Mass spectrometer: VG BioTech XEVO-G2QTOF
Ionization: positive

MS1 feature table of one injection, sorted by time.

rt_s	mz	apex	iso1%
218	377.122	1.2e3	17
219	141.091	6.6e2	-
220	343.083	1.2e3	-
220	159.045	6.3e2	-
220	163.039	5.0e2	-
220	734.332	4.7e2	-
221	128.951	4.5e2	-
221	169.978	5.7e2	-
222	128.107	5.0e2	-
222	186.957	4.1e2	-
222	455.132	1.2e3	-
222	434.207	1.1e3	-
222	207.138	5.0e2	-
222	343.077	6.8e2	-
222	235.179	4.1e2	-
223	519.197	4.2e2	-
223	210.156	4.3e2	-
224	389.218	5.9e2	-
224	191.144	7.2e2	-
224	434.192	4.9e2	-
224	293.102	4.0e2	-
225	935.256	5.7e2	-
225	935.275	7.4e2	-
225	448.108	1.2e3	-
225	413.225	5.8e2	-
225	209.157	5.6e2	-
225	217.075	5.3e2	-
225	169.975	4.1e2	-
226	449.113	5.5e2	-
226	259.069	4.1e2	-
226	435.141	5.6e2	-
226	414.165	6.8e2	-
226	417.173	9.7e2	-
226	365.134	6.8e2	-
226	265.097	5.5e2	-
226	689.286	4.3e2	29
226	435.147	9.1e2	-
226	842.289	6.5e2	-
226	97.028	6.7e2	-
226	223.061	5.3e2	-
226	127.039	8.5e2	-
226	395.191	7.8e2	-
226	207.138	6.8e2	-
226	137.097	5.8e2	-
226	115.039	4.4e2	-
226	174.075	4.1e2	-
226	527.242	5.5e2	-
226	422.152	4.2e2	-
226	85.028	5.2e2	-
227	448.095	1.1e3	-
227	265.093	8.0e2	-
227	225.166	7.7e2	-
227	935.286	5.9e2	28
227	233.136	5.0e2	-
227	449.125	4.4e2	-
227	827.343	4.4e2	-
227	253.141	4.3e2	-
227	423.152	4.1e2	-
227	619.248	8.0e2	-
227	241.071	7.8e2	-
227	620.251	7.3e2	-
227	163.061	8.3e2	-
227	233.142	6.4e2	-
227	133.050	5.9e2	-
227	503.101	4.4e2	-
227	427.138	4.2e2	-
227	619.755	4.2e2	-
227	414.165	7.6e2	-
227	441.250	5.3e2	-
227	225.170	5.2e2	-
227	111.019	4.4e2	-
228	158.956	4.8e2	-
228	413.217	9.2e2	-
228	934.269	1.2e3	-
229	935.266	5.0e2	-
229	934.291	6.7e2	-
229	377.137	5.5e2	-
229	197.117	7.5e2	-
230	359.172	4.3e2	-
230	111.020	6.0e2	-
230	186.955	4.1e2	-
230	130.966	5.8e2	-
230	964.275	7.0e2	-
230	110.020	6.8e2	-
230	163.040	4.0e2	-
230	963.275	1.2e3	-
230	169.977	5.2e2	-
230	177.054	4.5e2	-
230	412.219	4.4e2	30
231	365.133	1.0e3	-
231	567.186	9.6e2	-
231	567.179	7.7e2	-
232	963.285	8.9e2	-
232	163.111	4.7e2	-
232	233.112	4.0e2	-
232	343.154	4.2e2	-
232	225.148	1.2e3	-
232	613.176	1.2e3	-
232	175.074	8.1e2	-
232	933.253	6.2e2	-
232	365.124	5.2e2	-
233	251.128	5.4e2	-
233	123.080	1.2e3	-
233	365.134	8.2e2	-
233	207.137	1.1e3	-
233	130.965	4.1e2	-
233	181.123	4.1e2	-
233	325.144	6.8e2	-
233	649.111	5.7e2	-
233	233.115	5.6e2	-
234	301.028	1.2e3	-
234	1222.332	6.8e2	-
234	1275.219	5.2e2	-
234	129.054	4.5e2	-
234	1221.266	4.9e2	39
234	450.094	4.6e2	-
234	1275.240	4.1e2	-
234	1221.299	1.1e3	-
235	412.215	1.0e3	20
235	1221.316	1.2e3	-
235	433.147	8.8e2	-
235	649.121	8.8e2	-
235	309.116	5.9e2	-
235	1221.348	5.4e2	-
235	614.155	1.0e3	-
236	325.054	4.8e2	-
236	227.161	4.2e2	-
237	440.243	4.3e2	-
237	363.144	5.0e2	-
237	363.138	4.4e2	-
237	111.023	4.2e2	-
237	163.134	4.4e2	-
237	325.060	4.9e2	-
237	301.031	7.7e2	32
238	614.159	4.4e2	-
239	177.053	4.0e2	-
239	504.193	5.3e2	-
239	227.166	4.8e2	-
239	311.127	8.6e2	-
240	341.138	5.2e2	-
240	169.084	4.3e2	-
240	207.066	4.1e2	-
240	311.133	6.4e2	-
240	323.126	6.3e2	-
240	466.103	4.2e2	-
241	111.020	5.8e2	-
242	130.966	5.4e2	-
242	110.020	5.0e2	-
242	128.951	5.0e2	-
242	612.164	8.3e2	-
242	226.179	5.4e2	-
242	225.149	8.6e2	-
243	186.955	4.9e2	-
243	177.052	4.6e2	-
243	182.189	6.1e2	-
244	182.191	7.9e2	-
244	130.966	4.8e2	-
244	411.319	4.7e2	-
244	555.370	4.8e2	-
244	411.328	6.7e2	34
245	395.328	6.9e2	-
245	377.323	8.9e2	-
245	591.378	5.2e2	-
245	466.106	4.6e2	-
245	227.164	8.0e2	-
245	311.238	7.4e2	-
245	329.248	6.9e2	27
245	209.154	8.5e2	-
245	393.319	5.0e2	-
245	633.135	5.9e2	-
245	413.340	7.1e2	-
245	573.382	6.0e2	-
245	753.437	5.3e2	-
245	429.338	4.8e2	-
245	433.117	7.9e2	-
245	573.373	5.6e2	-
245	598.187	5.1e2	-
245	130.967	4.2e2	-
245	591.396	6.9e2	-
245	555.380	4.0e2	-
246	611.170	6.2e2	-
246	191.143	5.0e2	-
246	309.117	4.2e2	-
246	289.069	5.3e2	-
246	304.057	4.0e2	-
246	395.334	5.6e2	-
246	317.062	4.7e2	-
247	633.120	5.8e2	-
247	611.172	6.1e2	-
247	233.116	4.9e2	-
247	303.051	8.6e2	-
247	111.020	7.0e2	-
248	175.150	7.5e2	-
248	177.059	4.4e2	-
248	209.158	4.3e2	-
248	303.047	5.4e2	-
248	130.966	4.4e2	-
249	177.055	5.2e2	-
249	606.271	4.1e2	54
249	169.975	4.4e2	-
